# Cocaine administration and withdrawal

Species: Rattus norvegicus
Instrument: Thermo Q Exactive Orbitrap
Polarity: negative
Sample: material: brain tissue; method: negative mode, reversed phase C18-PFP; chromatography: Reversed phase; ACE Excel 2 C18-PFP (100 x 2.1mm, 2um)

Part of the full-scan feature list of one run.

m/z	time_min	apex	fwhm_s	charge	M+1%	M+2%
396.8	6.03	2.9e5	2	1	19	6
352.9	6.03	2.3e5	2	1	18	-
876.4	6.03	1.8e5	30	-	-	-
279.3	6.04	5.6e5	2	1	17	-
889.2	6.08	1.0e5	18	-	-	-
417.3	6.09	9.7e4	2	1	29	-
875.3	6.10	2.2e5	47	-	-	-
740.5	6.11	4.3e4	10	-	-	-
847.4	6.13	7.2e4	24	-	-	-
925.2	6.17	8.9e4	4	1	45	-
978.5	6.17	4.7e4	3	-	-	-
887.3	6.17	6.4e4	9	-	-	-
862.4	6.17	5.3e4	22	-	-	-
409.4	6.18	1.6e5	3	1	34	11
902.3	6.20	5.3e4	17	-	-	-
863.5	6.20	7.2e4	4	1	45	-
897.1	6.21	4.4e4	31	1	73	-
759.6	6.23	4.9e4	33	-	-	-
281.3	6.25	5.3e4	3	1	27	-
401.0	6.27	5.0e4	5	-	-	-
